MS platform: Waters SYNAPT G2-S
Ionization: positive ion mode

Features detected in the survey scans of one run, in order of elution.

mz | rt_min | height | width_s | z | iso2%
262.858 | 3.02 | 5.0e2 | 36 | - | -
385.808 | 3.02 | 4.0e2 | 31 | - | -
405.850 | 3.02 | 2.8e2 | 92 | - | -
187.127 | 3.02 | 2.4e2 | 115 | - | -
430.918 | 3.02 | 2.3e2 | 28 | - | -
212.890 | 3.02 | 1.9e2 | 28 | - | -
449.778 | 3.02 | 1.8e2 | 56 | - | -
150.915 | 3.08 | 7.6e2 | 115 | - | -
203.222 | 3.08 | 2.5e2 | 72 | - | -
371.829 | 3.08 | 2.5e2 | 20 | - | -
363.819 | 3.08 | 2.2e2 | 51 | - | -
469.792 | 3.16 | 4.9e2 | 87 | - | -
172.863 | 3.16 | 3.4e2 | 135 | - | -
310.871 | 3.16 | 3.2e2 | 140 | - | -
270.978 | 3.16 | 3.1e2 | 69 | - | -
401.802 | 3.16 | 2.7e2 | 33 | - | -
226.911 | 3.16 | 2.4e2 | 28 | - | -
425.833 | 3.16 | 2.1e2 | 36 | - | -
179.064 | 3.16 | 2.0e2 | 31 | - | -
130.050 | 3.16 | 1.6e2 | 23 | - | -
373.810 | 3.16 | 1.6e2 | 28 | - | -
250.900 | 3.22 | 1.3e3 | 271 | - | -
178.122 | 3.22 | 5.8e2 | 36 | - | -
375.854 | 3.22 | 4.1e2 | 36 | - | -
345.853 | 3.22 | 3.9e2 | 33 | - | -
241.886 | 3.22 | 3.7e2 | 49 | - | -
314.874 | 3.22 | 3.7e2 | 67 | - | -
317.818 | 3.22 | 3.6e2 | 48 | - | -
501.763 | 3.22 | 3.2e2 | 84 | - | -
291.859 | 3.22 | 2.9e2 | 33 | - | -
461.768 | 3.22 | 2.8e2 | 20 | - | -
251.869 | 3.22 | 2.8e2 | 33 | - | -
288.864 | 3.22 | 2.5e2 | 24 | - | -
219.861 | 3.22 | 2.5e2 | 33 | - | -
418.777 | 3.22 | 2.4e2 | 107 | - | -
409.821 | 3.22 | 2.4e2 | 48 | - | -
165.913 | 3.22 | 1.9e2 | 24 | - | -
283.886 | 3.22 | 1.7e2 | 43 | - | -
338.865 | 3.22 | 1.4e2 | 20 | - | -
369.833 | 3.30 | 7.3e2 | 84 | - | -
191.932 | 3.30 | 6.3e2 | 36 | - | -
210.112 | 3.30 | 4.4e2 | 69 | - | -
258.884 | 3.30 | 4.1e2 | 43 | - | -
297.876 | 3.30 | 3.8e2 | 116 | - | -
181.987 | 3.30 | 3.5e2 | 39 | - | -
223.906 | 3.30 | 3.2e2 | 103 | - | -
179.913 | 3.30 | 3.1e2 | 23 | - | -
199.181 | 3.30 | 2.9e2 | 111 | - | -
140.968 | 3.30 | 2.4e2 | 48 | - | -
124.957 | 3.30 | 2.3e2 | 44 | - | -
537.775 | 3.30 | 2.1e2 | 28 | - | -
343.831 | 3.30 | 2.0e2 | 59 | - | -
332.854 | 3.30 | 1.6e2 | 36 | - | -
122.097 | 3.35 | 5.2e2 | 20 | - | -
429.238 | 3.35 | 3.8e2 | 120 | - | -
331.847 | 3.35 | 3.1e2 | 36 | - | -
229.141 | 3.35 | 3.0e2 | 208 | - | -
411.795 | 3.35 | 3.0e2 | 48 | - | -
324.838 | 3.35 | 2.6e2 | 33 | - | -
325.868 | 3.35 | 2.5e2 | 100 | - | -
464.782 | 3.35 | 2.1e2 | 36 | - | -
355.803 | 3.35 | 2.1e2 | 44 | - | -
457.802 | 3.35 | 1.9e2 | 28 | - | -
218.929 | 3.41 | 9.5e2 | 259 | - | -
389.813 | 3.41 | 3.9e2 | 52 | - | -
391.815 | 3.41 | 3.9e2 | 25 | - | -
347.821 | 3.41 | 3.8e2 | 67 | - | -
348.890 | 3.41 | 3.4e2 | 41 | - | -
340.845 | 3.41 | 2.9e2 | 41 | - | -
332.848 | 3.41 | 2.8e2 | 51 | - | -
188.903 | 3.41 | 2.1e2 | 44 | - | -
266.916 | 3.41 | 2.1e2 | 95 | - | -
382.831 | 3.41 | 2.0e2 | 64 | - | -
382.861 | 3.41 | 2.0e2 | 39 | - | -
385.801 | 3.41 | 1.9e2 | 64 | - | -
417.781 | 3.41 | 1.9e2 | 44 | - | -
112.968 | 3.41 | 1.8e2 | 72 | - | -
353.855 | 3.41 | 1.4e2 | 48 | - | -
203.052 | 3.49 | 3.4e2 | 31 | - | -
430.913 | 3.49 | 3.0e2 | 136 | - | -
507.781 | 3.49 | 2.4e2 | 61 | - | -
239.881 | 3.49 | 2.3e2 | 36 | - | -
153.913 | 3.49 | 2.1e2 | 56 | - | -
467.795 | 3.55 | 2.2e2 | 44 | - | -
552.746 | 3.55 | 2.1e2 | 28 | - | -
445.804 | 3.55 | 1.9e2 | 56 | - | -
479.745 | 3.55 | 1.7e2 | 31 | - | -
290.859 | 3.63 | 1.1e3 | 407 | - | -
328.881 | 3.63 | 3.3e2 | 61 | - | -
246.862 | 3.63 | 3.3e2 | 56 | - | -
131.951 | 3.63 | 2.9e2 | 48 | - | -
386.843 | 3.63 | 2.3e2 | 31 | - | -
166.933 | 3.63 | 1.5e2 | 39 | - | -
379.824 | 3.68 | 6.3e2 | 199 | - | -
217.858 | 3.68 | 3.6e2 | 31 | - | -
168.925 | 3.68 | 2.8e2 | 72 | - | -
260.888 | 3.68 | 2.6e2 | 92 | - | -
281.860 | 3.68 | 2.2e2 | 44 | - | -
309.861 | 3.76 | 3.5e2 | 39 | - | -
330.849 | 3.76 | 3.3e2 | 61 | - | -
411.798 | 3.76 | 3.0e2 | 43 | - | -
464.776 | 3.76 | 2.4e2 | 80 | - | -
412.758 | 3.76 | 2.3e2 | 36 | - | -
236.938 | 3.82 | 6.8e2 | 28 | - | -
347.852 | 3.82 | 5.6e2 | 92 | - | -
192.931 | 3.82 | 5.1e2 | 44 | - | -
241.883 | 3.82 | 5.0e2 | 108 | - | -
219.056 | 3.82 | 4.9e2 | 76 | - | -
289.858 | 3.82 | 4.2e2 | 195 | - | -
385.835 | 3.82 | 3.1e2 | 44 | - | -
152.922 | 3.82 | 2.5e2 | 100 | - | -
246.899 | 3.82 | 2.3e2 | 28 | - | -
377.854 | 3.82 | 2.2e2 | 24 | - | -
218.938 | 3.82 | 2.0e2 | 39 | - | -
192.139 | 3.82 | 2.0e2 | 28 | - | -
432.842 | 3.82 | 2.0e2 | 48 | - | -
453.784 | 3.82 | 1.9e2 | 33 | - | -
429.240 | 3.88 | 7.2e2 | 23 | - | -
251.872 | 3.88 | 4.1e2 | 44 | - | -
170.929 | 3.88 | 3.4e2 | 67 | - | -
370.840 | 3.88 | 3.3e2 | 39 | - | -
206.900 | 3.88 | 3.1e2 | 28 | - | -
248.881 | 3.88 | 2.9e2 | 28 | - | -
223.909 | 3.88 | 2.7e2 | 44 | - | -
280.907 | 3.88 | 2.6e2 | 36 | - | -
323.831 | 3.88 | 2.5e2 | 59 | - | -
314.873 | 3.88 | 2.4e2 | 31 | - | -
174.938 | 3.88 | 2.4e2 | 76 | - | -
422.854 | 3.88 | 1.9e2 | 52 | - | -
122.970 | 3.88 | 1.6e2 | 31 | - | -
391.812 | 3.95 | 3.8e2 | 44 | - | -
194.936 | 3.95 | 2.9e2 | 51 | - | -
213.889 | 3.95 | 2.7e2 | 28 | - | -
401.771 | 3.95 | 2.6e2 | 39 | - | -
251.868 | 3.95 | 2.4e2 | 48 | - | -
359.837 | 3.95 | 2.3e2 | 28 | - | -
383.847 | 3.95 | 1.8e2 | 20 | - | -
240.885 | 4.01 | 1.1e3 | 44 | - | -
227.883 | 4.01 | 4.0e2 | 276 | - | -
286.920 | 4.01 | 3.6e2 | 51 | - | -
222.959 | 4.01 | 2.9e2 | 69 | - | -
137.965 | 4.01 | 2.6e2 | 44 | - | -
560.261 | 4.01 | 2.5e2 | 48 | - | -
376.855 | 4.01 | 2.4e2 | 52 | - | -
474.781 | 4.01 | 2.3e2 | 23 | - | -
218.910 | 4.01 | 2.1e2 | 56 | - | -
232.893 | 4.01 | 2.1e2 | 40 | - | -
363.821 | 4.01 | 1.6e2 | 31 | - | -
149.907 | 4.09 | 1.1e3 | 320 | - | -
318.861 | 4.09 | 4.9e2 | 28 | - | -
309.937 | 4.09 | 4.5e2 | 120 | - | -
347.847 | 4.09 | 3.4e2 | 36 | - | -
325.834 | 4.09 | 3.3e2 | 89 | - | -
235.170 | 4.09 | 3.0e2 | 33 | - | -
202.929 | 4.09 | 2.5e2 | 35 | - | -
222.909 | 4.09 | 2.4e2 | 35 | - | -
186.921 | 4.09 | 2.4e2 | 71 | - | -
225.914 | 4.09 | 2.3e2 | 76 | - | -
425.795 | 4.09 | 2.1e2 | 44 | - | -
371.829 | 4.09 | 2.1e2 | 39 | - | -
553.746 | 4.09 | 2.0e2 | 36 | - | -
243.885 | 4.09 | 1.6e2 | 25 | - | -
185.885 | 4.15 | 4.3e2 | 167 | - | -
297.836 | 4.15 | 4.0e2 | 148 | - | -
412.796 | 4.15 | 3.0e2 | 112 | - | -
281.104 | 4.15 | 3.0e2 | 31 | - | -
259.882 | 4.15 | 2.9e2 | 43 | - | -
209.938 | 4.15 | 2.8e2 | 44 | - | -
480.280 | 4.15 | 2.6e2 | 52 | - | -
165.922 | 4.15 | 2.5e2 | 99 | - | -
417.813 | 4.15 | 2.3e2 | 52 | - | -
245.099 | 4.15 | 2.2e2 | 36 | - | -
518.317 | 4.15 | 2.1e2 | 61 | - | -
239.956 | 4.15 | 1.8e2 | 31 | - | -
198.940 | 4.23 | 3.5e2 | 59 | - | -
187.094 | 4.23 | 3.2e2 | 48 | - | -
411.759 | 4.23 | 2.4e2 | 36 | - | -
188.900 | 4.23 | 2.1e2 | 31 | - | -
408.793 | 4.23 | 1.8e2 | 36 | - | -
189.946 | 4.23 | 1.7e2 | 24 | - | -
407.827 | 4.28 | 5.0e2 | 20 | - | -
166.958 | 4.28 | 4.9e2 | 112 | - | -
183.096 | 4.28 | 4.1e2 | 76 | - | -
304.896 | 4.28 | 2.7e2 | 44 | - | -
341.842 | 4.28 | 2.6e2 | 41 | - | -
467.790 | 4.28 | 2.5e2 | 84 | - | -
399.794 | 4.28 | 2.3e2 | 84 | - | -
362.920 | 4.28 | 2.0e2 | 44 | - | -
136.932 | 4.34 | 6.2e2 | 204 | - | -
407.821 | 4.34 | 5.2e2 | 87 | - | -
247.891 | 4.34 | 4.5e2 | 143 | - | -
242.883 | 4.34 | 3.7e2 | 41 | - | -
262.925 | 4.34 | 2.8e2 | 36 | - | -
354.867 | 4.34 | 2.7e2 | 208 | - | -
264.861 | 4.34 | 2.6e2 | 56 | - | -
179.065 | 4.34 | 2.2e2 | 44 | - | -
367.802 | 4.34 | 2.2e2 | 76 | - | -
227.089 | 4.42 | 6.9e2 | 44 | - | -
218.867 | 4.42 | 4.7e2 | 112 | - | -
401.806 | 4.42 | 4.2e2 | 143 | - | -
168.917 | 4.42 | 3.7e2 | 51 | - | -
325.839 | 4.42 | 3.4e2 | 56 | - | -
418.878 | 4.42 | 2.4e2 | 187 | - | -
262.919 | 4.42 | 2.0e2 | 31 | - | -
386.803 | 4.42 | 2.0e2 | 28 | - | -
386.839 | 4.42 | 1.8e2 | 20 | - | -
297.832 | 4.42 | 1.5e2 | 33 | - | -
367.831 | 4.48 | 8.2e2 | 117 | - | -
209.941 | 4.48 | 5.9e2 | 23 | - | -
257.148 | 4.48 | 5.2e2 | 52 | - | -
314.879 | 4.48 | 5.2e2 | 67 | - | -
127.039 | 4.48 | 3.8e2 | 164 | - | -
375.857 | 4.48 | 2.8e2 | 25 | - | -
235.874 | 4.48 | 2.4e2 | 23 | - | -
412.803 | 4.48 | 2.4e2 | 59 | - | -
156.974 | 4.48 | 2.3e2 | 40 | - | -
157.084 | 4.56 | 1.5e3 | 28 | - | -
158.964 | 4.56 | 1.2e3 | 380 | - | -
357.840 | 4.56 | 5.1e2 | 41 | - | -
311.837 | 4.56 | 4.2e2 | 127 | - | -
213.888 | 4.56 | 3.4e2 | 33 | - | -
402.801 | 4.56 | 1.9e2 | 33 | - | -
257.887 | 4.61 | 6.5e2 | 67 | - | -
360.890 | 4.61 | 5.3e2 | 40 | - | -
193.933 | 4.61 | 3.7e2 | 56 | - | -
217.893 | 4.61 | 3.4e2 | 176 | - | -
255.879 | 4.61 | 3.3e2 | 56 | - | -
281.101 | 4.61 | 3.2e2 | 28 | - | -
347.857 | 4.61 | 3.0e2 | 51 | - | -
341.838 | 4.61 | 2.9e2 | 143 | - | -
168.924 | 4.61 | 2.7e2 | 51 | - | -
185.928 | 4.61 | 2.6e2 | 123 | - | -
275.885 | 4.61 | 2.5e2 | 20 | - | -
382.827 | 4.61 | 2.4e2 | 44 | - | -
108.962 | 4.61 | 2.4e2 | 148 | - | -
203.225 | 4.61 | 2.0e2 | 28 | - | -
414.269 | 4.69 | 7.7e2 | 128 | - | -
363.864 | 4.69 | 5.2e2 | 48 | - | -
185.889 | 4.69 | 3.9e2 | 28 | - | -
408.827 | 4.69 | 3.3e2 | 44 | - | -
169.908 | 4.69 | 1.8e2 | 28 | - | -
270.921 | 4.69 | 1.5e2 | 36 | - | -
375.851 | 4.75 | 4.8e2 | 40 | - | -
173.931 | 4.75 | 4.3e2 | 67 | - | -
291.858 | 4.75 | 3.6e2 | 41 | - | -
193.930 | 4.75 | 3.6e2 | 215 | - | -
786.163 | 4.75 | 3.4e2 | 40 | - | -
218.896 | 4.75 | 2.9e2 | 40 | - | -
429.770 | 4.75 | 2.6e2 | 120 | - | -
664.167 | 4.75 | 2.1e2 | 23 | - | -
505.807 | 4.75 | 2.0e2 | 25 | - | -
199.094 | 4.75 | 1.8e2 | 23 | - | -
211.094 | 4.81 | 8.0e2 | 40 | - | -
492.776 | 4.81 | 2.5e2 | 36 | - | -
251.902 | 4.81 | 2.3e2 | 44 | - | -
112.053 | 4.81 | 2.0e2 | 28 | - | -
302.852 | 4.81 | 1.8e2 | 33 | - | -
297.054 | 4.81 | 1.8e2 | 35 | - | -
279.865 | 4.89 | 1.7e3 | 490 | 1 | -
357.843 | 4.89 | 6.6e2 | 296 | - | -
552.749 | 4.89 | 3.6e2 | 89 | - | -
213.923 | 4.89 | 3.1e2 | 40 | - | -
273.890 | 4.89 | 2.9e2 | 80 | - | -
263.871 | 4.89 | 2.6e2 | 23 | - | -
397.796 | 4.89 | 2.3e2 | 69 | - | -
135.005 | 4.94 | 5.1e2 | 41 | - | -
241.887 | 4.94 | 4.8e2 | 52 | - | -
219.898 | 4.94 | 4.5e2 | 207 | - | -
216.942 | 4.94 | 3.9e2 | 227 | - | -
330.847 | 4.94 | 3.6e2 | 248 | - | -
348.886 | 4.94 | 3.2e2 | 72 | - | -
114.971 | 4.94 | 3.2e2 | 207 | - | -
193.943 | 4.94 | 2.6e2 | 25 | - | -
264.903 | 4.94 | 2.5e2 | 48 | - | -
114.092 | 5.02 | 7.3e2 | 64 | - | -
183.099 | 5.02 | 6.3e2 | 61 | - | -
275.889 | 5.02 | 6.0e2 | 25 | - | -
309.943 | 5.02 | 3.5e2 | 51 | - | -
196.914 | 5.02 | 3.4e2 | 44 | - | -
209.934 | 5.02 | 3.2e2 | 23 | - | -
296.900 | 5.02 | 2.7e2 | 25 | - | -
428.873 | 5.02 | 2.3e2 | 40 | - | -
234.902 | 5.08 | 4.8e2 | 48 | - | -
227.088 | 5.08 | 4.0e2 | 40 | - | -
387.809 | 5.08 | 3.0e2 | 33 | - | -
209.946 | 5.08 | 2.7e2 | 48 | - | -
339.834 | 5.16 | 6.4e2 | 69 | - | -
117.936 | 5.16 | 4.9e2 | 163 | - | -
392.817 | 5.16 | 4.8e2 | 168 | - | -
331.844 | 5.16 | 4.2e2 | 168 | - | -
195.120 | 5.16 | 3.4e2 | 48 | - | -
262.923 | 5.16 | 2.8e2 | 68 | - | -
203.052 | 5.16 | 2.4e2 | 56 | - | -
332.846 | 5.16 | 1.9e2 | 33 | - | -
192.948 | 5.22 | 1.2e3 | 238 | - | -
340.840 | 5.22 | 4.5e2 | 28 | - | -
268.875 | 5.22 | 3.1e2 | 80 | - | -
270.905 | 5.22 | 2.6e2 | 33 | - | -
255.877 | 5.22 | 2.4e2 | 16 | - | -
172.863 | 5.22 | 2.4e2 | 72 | - | -
165.923 | 5.22 | 2.2e2 | 23 | - | -
188.902 | 5.22 | 1.9e2 | 84 | - | -
103.956 | 5.22 | 1.7e2 | 28 | - | -
360.889 | 5.27 | 6.1e2 | 23 | - | -
199.181 | 5.27 | 3.5e2 | 44 | - | -
370.836 | 5.27 | 3.2e2 | 44 | - | -
496.338 | 5.27 | 3.2e2 | 76 | - | -
186.900 | 5.27 | 3.0e2 | 144 | - | -
181.986 | 5.27 | 2.7e2 | 87 | - | -
320.862 | 5.27 | 2.4e2 | 25 | - | -
529.758 | 5.27 | 1.6e2 | 52 | - | -
231.120 | 5.35 | 7.3e2 | 56 | - | -
282.904 | 5.35 | 5.0e2 | 80 | - | -
428.036 | 5.35 | 3.7e2 | 68 | - | -
329.840 | 5.35 | 3.5e2 | 25 | - | -
439.798 | 5.35 | 3.0e2 | 35 | - | -
271.115 | 5.35 | 2.4e2 | 40 | - | -
397.831 | 5.35 | 2.4e2 | 28 | - | -
569.726 | 5.35 | 1.7e2 | 28 | - | -
240.884 | 5.41 | 1.1e3 | 161 | - | -
158.097 | 5.41 | 7.8e2 | 36 | - | -
209.942 | 5.41 | 5.8e2 | 28 | - | -
257.890 | 5.41 | 4.7e2 | 12 | - | -
308.871 | 5.41 | 4.4e2 | 20 | - | -
314.875 | 5.41 | 3.6e2 | 31 | - | -
318.861 | 5.41 | 3.5e2 | 48 | - | -
206.899 | 5.41 | 2.9e2 | 104 | - | -
210.940 | 5.41 | 2.5e2 | 44 | - | -
264.900 | 5.41 | 2.5e2 | 40 | - | -
137.964 | 5.41 | 2.4e2 | 59 | - | -
418.882 | 5.41 | 2.3e2 | 56 | - | -
297.877 | 5.41 | 2.2e2 | 72 | - | -
140.917 | 5.41 | 2.0e2 | 28 | - | -
319.819 | 5.41 | 1.6e2 | 52 | - | -
302.078 | 5.49 | 5.5e2 | 95 | - | -
350.891 | 5.49 | 4.7e2 | 184 | - | -
311.837 | 5.49 | 4.1e2 | 84 | - | -
133.087 | 5.49 | 3.4e2 | 25 | - | -
286.915 | 5.49 | 3.3e2 | 36 | - | -
236.906 | 5.49 | 2.4e2 | 72 | - | -
408.830 | 5.49 | 2.2e2 | 41 | - | -
262.860 | 5.54 | 5.6e2 | 132 | - | -
126.972 | 5.54 | 4.7e2 | 276 | - | -
195.121 | 5.54 | 3.9e2 | 43 | - | -
389.814 | 5.54 | 3.5e2 | 80 | - | -
347.847 | 5.54 | 3.3e2 | 43 | - | -
296.904 | 5.54 | 3.0e2 | 28 | - | -
375.845 | 5.54 | 2.8e2 | 61 | - | -
387.842 | 5.54 | 2.4e2 | 40 | - | -
425.796 | 5.54 | 2.3e2 | 64 | - | -
252.874 | 5.54 | 2.2e2 | 40 | - | -
227.092 | 5.54 | 2.2e2 | 43 | - | -
229.892 | 5.54 | 2.0e2 | 63 | - | -
124.956 | 5.54 | 1.9e2 | 28 | - | -
217.862 | 5.62 | 5.1e2 | 28 | - | -
518.321 | 5.62 | 4.4e2 | 84 | - | -
192.936 | 5.62 | 4.4e2 | 33 | - | -
246.891 | 5.62 | 3.6e2 | 59 | - | -
280.870 | 5.62 | 3.3e2 | 56 | - | -
222.960 | 5.62 | 3.2e2 | 168 | - | -
156.078 | 5.62 | 2.5e2 | 16 | - | -
312.865 | 5.62 | 1.7e2 | 36 | - | -
194.933 | 5.62 | 1.7e2 | 33 | - | -
339.836 | 5.68 | 4.8e2 | 25 | - | -
365.103 | 5.68 | 4.5e2 | 59 | - | -
381.821 | 5.68 | 2.7e2 | 48 | - | -
407.785 | 5.68 | 2.6e2 | 56 | - | -
223.094 | 5.74 | 5.5e2 | 52 | - | -
286.920 | 5.74 | 3.5e2 | 204 | - | -
128.971 | 5.74 | 3.0e2 | 48 | - | -
363.816 | 5.74 | 2.3e2 | 20 | - | -
386.846 | 5.74 | 2.1e2 | 28 | - | -
131.930 | 5.74 | 2.0e2 | 28 | - | -
185.884 | 5.82 | 2.9e2 | 28 | - | -
174.937 | 5.82 | 2.7e2 | 84 | - | -
117.960 | 5.82 | 2.6e2 | 144 | - | -
470.797 | 5.82 | 2.4e2 | 128 | - | -
412.796 | 5.82 | 2.4e2 | 64 | - | -
419.785 | 5.82 | 1.9e2 | 15 | - | -
131.064 | 5.87 | 4.7e2 | 36 | - | -
289.857 | 5.87 | 3.1e2 | 56 | - | -
266.915 | 5.87 | 3.0e2 | 68 | - | -
226.905 | 5.87 | 2.7e2 | 23 | - | -
174.013 | 5.87 | 2.5e2 | 72 | - | -
477.775 | 5.87 | 1.6e2 | 44 | - | -
213.110 | 5.95 | 1.5e3 | 33 | 1 | -
138.964 | 5.95 | 8.9e2 | 232 | - | -
357.211 | 5.95 | 8.9e2 | 33 | - | -
251.870 | 5.95 | 3.4e2 | 76 | - | -
319.852 | 5.95 | 2.8e2 | 16 | - | -
156.976 | 5.95 | 2.7e2 | 33 | - | -
181.988 | 5.95 | 2.6e2 | 64 | - | -
258.887 | 6.01 | 5.4e2 | 100 | - | -
339.833 | 6.01 | 5.1e2 | 40 | - | -
219.899 | 6.01 | 4.9e2 | 145 | - | -
314.879 | 6.01 | 4.8e2 | 71 | - | -
370.841 | 6.01 | 3.6e2 | 25 | - | -
166.036 | 6.01 | 3.4e2 | 112 | - | -
462.270 | 6.01 | 3.2e2 | 33 | - | -
275.892 | 6.01 | 2.9e2 | 28 | - | -
